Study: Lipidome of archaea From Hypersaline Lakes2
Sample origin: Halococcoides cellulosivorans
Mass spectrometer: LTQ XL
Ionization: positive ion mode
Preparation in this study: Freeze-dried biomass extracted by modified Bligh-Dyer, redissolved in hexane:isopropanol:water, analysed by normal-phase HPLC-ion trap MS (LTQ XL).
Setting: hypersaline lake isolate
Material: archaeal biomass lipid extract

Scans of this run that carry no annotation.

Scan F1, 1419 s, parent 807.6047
pk 183.236 15
pk 211.132 25
pk 357.313 53
pk 373.349 79
pk 435.523 15
pk 509.482 29
pk 527.444 79
pk 653.464 100
pk 733.746 63
pk 789.776 18

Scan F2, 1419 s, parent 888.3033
pk 247.075 100
pk 269.100 5
pk 527.475 12
pk 591.066 7
pk 593.125 7
pk 593.975 4
pk 594.881 21
pk 595.644 8
pk 611.445 13
pk 615.581 6

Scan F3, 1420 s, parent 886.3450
pk 247.155 100
pk 593.681 8
pk 595.055 11
pk 611.559 16
pk 833.507 7
pk 850.026 9
pk 851.831 7
pk 852.931 8
pk 867.699 38
pk 883.746 9

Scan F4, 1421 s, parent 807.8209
pk 211.141 29
pk 357.310 58
pk 373.280 78
pk 509.467 26
pk 527.439 71
pk 653.545 100
pk 654.543 45
pk 733.669 56
pk 734.705 24
pk 789.659 28

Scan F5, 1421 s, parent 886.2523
pk 247.157 100
pk 269.084 28
pk 594.804 20
pk 611.503 25
pk 849.576 18
pk 851.769 16
pk 867.700 99
pk 868.683 29
pk 883.746 29
pk 884.751 31

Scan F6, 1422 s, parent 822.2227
pk 523.951 23
pk 527.366 16
pk 549.094 24
pk 549.727 100
pk 591.631 13
pk 602.566 14
pk 619.708 27
pk 620.423 13
pk 801.802 12
pk 819.723 53

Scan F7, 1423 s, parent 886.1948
pk 247.123 100
pk 543.433 33
pk 591.818 25
pk 611.440 74
pk 613.430 71
pk 733.766 28
pk 849.598 38
pk 867.869 57
pk 868.698 25
pk 883.661 48

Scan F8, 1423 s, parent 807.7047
pk 211.043 34
pk 357.255 66
pk 373.347 77
pk 509.354 27
pk 527.375 100
pk 653.535 93
pk 654.636 39
pk 733.687 63
pk 734.712 31
pk 789.642 27

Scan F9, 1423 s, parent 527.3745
pk 155.148 27
pk 173.142 100
pk 197.222 3
pk 247.240 20
pk 355.337 14
pk 373.260 15
pk 435.662 4
pk 453.369 44
pk 454.380 14
pk 509.505 15

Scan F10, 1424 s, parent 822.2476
pk 205.226 8
pk 523.361 12
pk 527.271 13
pk 549.553 100
pk 592.520 20
pk 619.482 14
pk 620.448 9
pk 802.368 13
pk 803.555 8
pk 819.756 20

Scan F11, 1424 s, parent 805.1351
pk 211.002 7
pk 335.417 14
pk 373.336 13
pk 453.399 13
pk 509.503 12
pk 525.405 6
pk 527.445 100
pk 528.463 6
pk 731.671 9
pk 787.640 4

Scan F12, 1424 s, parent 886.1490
pk 247.206 100
pk 269.000 24
pk 595.418 15
pk 611.594 53
pk 613.650 35
pk 849.806 11
pk 866.986 19
pk 867.845 15
pk 868.750 31
pk 869.593 12

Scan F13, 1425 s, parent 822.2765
pk 524.504 8
pk 527.492 30
pk 528.537 12
pk 549.564 100
pk 551.638 12
pk 592.439 11
pk 620.532 14
pk 802.776 6
pk 803.702 18
pk 819.689 18

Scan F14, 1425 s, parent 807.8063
pk 211.159 27
pk 339.174 37
pk 357.296 66
pk 373.338 77
pk 509.449 33
pk 527.410 100
pk 528.421 38
pk 653.546 79
pk 654.670 37
pk 733.665 63

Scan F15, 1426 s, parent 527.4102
pk 155.179 30
pk 173.071 71
pk 229.204 16
pk 247.079 22
pk 355.239 13
pk 373.264 14
pk 435.490 18
pk 453.394 100
pk 454.551 19
pk 509.045 14

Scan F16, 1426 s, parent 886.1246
pk 247.186 100
pk 269.091 34
pk 545.518 9
pk 593.075 8
pk 594.961 12
pk 611.417 45
pk 612.630 8
pk 613.596 24
pk 867.631 21
pk 870.263 9

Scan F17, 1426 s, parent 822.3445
pk 527.518 26
pk 528.478 5
pk 549.419 100
pk 551.733 6
pk 592.770 5
pk 619.934 4
pk 620.637 6
pk 669.612 4
pk 804.107 5
pk 819.721 17

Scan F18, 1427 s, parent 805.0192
pk 173.105 4
pk 211.045 5
pk 373.236 11
pk 435.460 4
pk 453.445 13
pk 509.384 6
pk 525.401 4
pk 527.440 100
pk 528.447 5
pk 731.545 8

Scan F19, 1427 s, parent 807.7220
pk 211.113 27
pk 339.344 29
pk 357.311 56
pk 373.317 71
pk 509.423 26
pk 527.394 100
pk 528.392 36
pk 653.497 81
pk 654.521 33
pk 733.673 62

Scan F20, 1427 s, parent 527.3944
pk 155.051 32
pk 173.144 100
pk 229.115 15
pk 247.159 21
pk 355.161 12
pk 373.393 20
pk 435.391 22
pk 453.325 83
pk 454.221 14
pk 510.499 9

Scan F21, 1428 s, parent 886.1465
pk 247.129 100
pk 269.176 39
pk 543.495 15
pk 545.247 9
pk 591.907 8
pk 594.773 15
pk 611.559 68
pk 613.482 29
pk 867.983 5
pk 869.735 9

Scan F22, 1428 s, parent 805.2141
pk 173.073 5
pk 211.068 6
pk 373.323 13
pk 453.280 8
pk 509.408 9
pk 525.559 6
pk 527.451 100
pk 528.390 16
pk 731.687 8
pk 787.674 4

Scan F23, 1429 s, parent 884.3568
pk 269.083 68
pk 389.310 19
pk 607.307 13
pk 611.478 100
pk 864.005 38
pk 864.705 24
pk 865.801 26
pk 867.840 27
pk 881.622 47
pk 882.754 17

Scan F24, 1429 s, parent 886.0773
pk 247.081 96
pk 269.239 62
pk 543.354 21
pk 545.528 22
pk 594.748 17
pk 611.534 100
pk 613.570 46
pk 867.814 7
pk 868.698 8
pk 869.802 10

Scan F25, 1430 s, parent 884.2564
pk 269.065 60
pk 543.600 27
pk 580.581 20
pk 609.385 68
pk 611.533 100
pk 848.956 18
pk 850.581 20
pk 863.542 36
pk 867.607 27
pk 881.796 50

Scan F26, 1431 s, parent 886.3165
pk 247.139 100
pk 248.193 5
pk 269.164 13
pk 543.392 4
pk 545.513 4
pk 592.581 6
pk 593.666 7
pk 594.800 20
pk 611.404 20
pk 613.563 10

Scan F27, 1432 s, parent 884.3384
pk 263.316 14
pk 269.106 31
pk 564.630 12
pk 611.441 100
pk 644.679 12
pk 717.527 16
pk 831.927 14
pk 864.716 22
pk 867.459 21
pk 881.838 46

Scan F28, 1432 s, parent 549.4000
pk 177.044 7
pk 395.424 100
pk 457.375 32
pk 475.360 11
pk 531.448 21

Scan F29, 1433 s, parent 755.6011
pk 177.122 30
pk 221.147 36
pk 265.292 37
pk 309.266 40
pk 341.301 53
pk 353.236 34
pk 385.237 66
pk 503.324 100
pk 667.540 36
pk 711.489 37

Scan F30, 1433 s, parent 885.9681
pk 247.113 100
pk 248.255 3
pk 269.124 9
pk 543.351 4
pk 588.517 2
pk 589.304 4
pk 592.219 4
pk 593.021 15
pk 611.428 15
pk 613.466 8

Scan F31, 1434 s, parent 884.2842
pk 269.224 29
pk 353.210 5
pk 543.506 16
pk 580.925 3
pk 611.561 100
pk 865.962 6
pk 867.682 6
pk 868.666 5
pk 881.746 11
pk 882.701 3

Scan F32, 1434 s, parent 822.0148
pk 247.061 23
pk 523.612 3
pk 524.732 19
pk 527.453 31
pk 528.476 7
pk 529.435 5
pk 549.430 100
pk 669.857 7
pk 802.384 2
pk 803.415 4

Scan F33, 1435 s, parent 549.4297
pk 177.066 9
pk 195.137 4
pk 312.135 4
pk 395.431 100
pk 457.466 54
pk 475.062 3
pk 475.692 4
pk 531.453 28

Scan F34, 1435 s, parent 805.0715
pk 173.088 4
pk 247.146 15
pk 373.395 5
pk 509.354 5
pk 525.511 4
pk 527.347 100
pk 528.456 15
pk 529.491 4
pk 731.750 4
pk 787.753 3

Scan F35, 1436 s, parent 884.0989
pk 247.240 2
pk 269.170 36
pk 543.437 28
pk 611.574 100
pk 832.673 4
pk 847.684 4
pk 866.963 2
pk 867.789 3
pk 868.996 2
pk 881.731 6

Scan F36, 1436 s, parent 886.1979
pk 247.050 100
pk 269.111 17
pk 543.407 5
pk 545.439 4
pk 589.089 3
pk 591.227 3
pk 592.843 25
pk 611.530 26
pk 612.554 3
pk 613.515 12

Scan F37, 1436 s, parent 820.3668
pk 247.205 3
pk 527.480 100
pk 528.418 59
pk 547.461 3
pk 591.406 10
pk 619.420 9
pk 800.515 7
pk 801.416 14
pk 802.376 5
pk 818.775 3

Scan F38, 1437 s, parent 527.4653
pk 155.045 27
pk 173.031 100
pk 211.091 6
pk 229.161 5
pk 247.052 23
pk 373.234 6
pk 435.424 7
pk 453.366 51
pk 454.462 11
pk 509.484 8

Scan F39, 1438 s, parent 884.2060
pk 247.143 13
pk 269.057 32
pk 543.437 26
pk 609.421 3
pk 611.549 100
pk 731.792 4
pk 850.624 3
pk 864.488 2
pk 867.685 6
pk 882.132 2

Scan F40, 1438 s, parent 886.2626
pk 247.178 100
pk 248.120 2
pk 269.045 8
pk 543.436 3
pk 588.947 3
pk 591.047 3
pk 591.903 3
pk 592.882 22
pk 611.432 13
pk 613.469 6

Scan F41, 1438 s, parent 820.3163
pk 527.496 100
pk 528.463 16
pk 543.577 3
pk 591.617 6
pk 619.344 10
pk 620.434 4
pk 800.923 10
pk 801.638 9
pk 802.473 4
pk 818.809 4

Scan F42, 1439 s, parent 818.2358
pk 205.171 37
pk 353.295 14
pk 547.456 18
pk 591.448 100
pk 592.562 17
pk 619.412 98
pk 689.136 14
pk 798.560 31
pk 799.505 15
pk 815.945 21

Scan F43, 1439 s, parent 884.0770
pk 247.203 13
pk 269.087 51
pk 543.402 19
pk 590.537 2
pk 609.482 2
pk 611.414 100
pk 731.826 5
pk 867.916 4

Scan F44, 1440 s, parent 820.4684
pk 247.130 59
pk 523.995 15
pk 524.974 21
pk 527.385 100
pk 528.423 75
pk 529.545 21
pk 547.484 14
pk 591.378 16
pk 619.454 39
pk 818.741 13

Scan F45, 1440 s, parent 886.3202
pk 247.123 100
pk 248.101 2
pk 269.065 12
pk 543.430 5
pk 545.399 3
pk 590.952 4
pk 592.716 25
pk 611.381 19
pk 612.441 3
pk 613.490 8

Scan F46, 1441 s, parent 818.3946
pk 205.147 25
pk 309.279 20
pk 527.424 59
pk 547.528 15
pk 591.430 64
pk 601.186 13
pk 619.428 100
pk 620.296 27
pk 799.800 19
pk 816.857 15

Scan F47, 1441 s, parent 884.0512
pk 177.143 2
pk 247.136 83
pk 269.018 41
pk 543.409 23
pk 588.826 3
pk 591.063 6
pk 592.856 2
pk 609.637 3
pk 611.484 100
pk 731.707 8

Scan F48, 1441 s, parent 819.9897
pk 247.180 5
pk 269.243 5
pk 527.438 100
pk 528.517 9
pk 543.549 13
pk 591.505 22
pk 601.352 6
pk 619.480 27
pk 620.565 7
pk 800.488 7

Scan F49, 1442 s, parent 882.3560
pk 247.113 100
pk 248.200 7
pk 579.474 12
pk 591.689 7
pk 607.783 9
pk 789.616 9
pk 847.615 32
pk 848.649 8
pk 863.310 16
pk 879.911 31

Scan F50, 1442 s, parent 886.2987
pk 247.174 100
pk 248.168 4
pk 269.029 13
pk 543.410 6
pk 591.242 3
pk 592.255 7
pk 593.055 17
pk 611.482 23
pk 612.527 5
pk 613.543 7

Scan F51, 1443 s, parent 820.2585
pk 247.132 39
pk 269.171 17
pk 525.020 14
pk 527.407 100
pk 528.534 92
pk 543.492 19
pk 547.663 12
pk 591.453 29
pk 619.425 38
pk 802.520 15

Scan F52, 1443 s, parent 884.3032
pk 247.121 100
pk 248.197 5
pk 269.049 16
pk 543.533 9
pk 588.770 5
pk 590.835 10
pk 592.007 2
pk 611.526 36
pk 731.750 2

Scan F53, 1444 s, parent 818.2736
pk 205.237 18
pk 221.062 29
pk 357.430 19
pk 459.757 17
pk 543.471 27
pk 547.592 19
pk 591.531 66
pk 592.748 18
pk 619.365 100
pk 799.787 17

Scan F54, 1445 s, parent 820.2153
pk 247.155 26
pk 269.093 14
pk 524.526 25
pk 527.443 100
pk 528.500 81
pk 543.335 42
pk 547.524 15
pk 591.436 18
pk 619.521 41
pk 667.777 8

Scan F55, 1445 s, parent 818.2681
pk 205.183 29
pk 507.351 15
pk 527.383 32
pk 591.374 100
pk 592.408 19
pk 619.541 98
pk 758.570 21
pk 773.617 27
pk 798.839 28
pk 800.513 19

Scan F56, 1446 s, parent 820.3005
pk 247.130 52
pk 269.070 23
pk 524.416 15
pk 527.426 97
pk 528.388 100
pk 529.483 14
pk 543.409 45
pk 547.508 16
pk 619.462 18
pk 801.452 11

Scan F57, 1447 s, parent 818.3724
pk 205.186 17
pk 527.556 47
pk 547.347 53
pk 591.520 61
pk 601.410 44
pk 619.466 100
pk 754.552 12
pk 799.361 17
pk 800.414 18
pk 815.894 16

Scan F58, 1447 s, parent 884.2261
pk 247.121 100
pk 248.161 4
pk 269.119 5
pk 543.530 3
pk 589.015 6
pk 590.796 11
pk 611.490 13

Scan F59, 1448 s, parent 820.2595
pk 247.097 63
pk 269.198 30
pk 524.675 14
pk 527.448 100
pk 528.546 67
pk 543.435 92
pk 547.528 26
pk 591.563 13
pk 619.412 20
pk 801.951 13

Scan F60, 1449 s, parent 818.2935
pk 221.015 19
pk 309.082 23
pk 459.667 19
pk 471.406 22
pk 527.411 63
pk 538.468 19
pk 547.503 29
pk 591.497 24
pk 619.321 100
pk 799.582 30
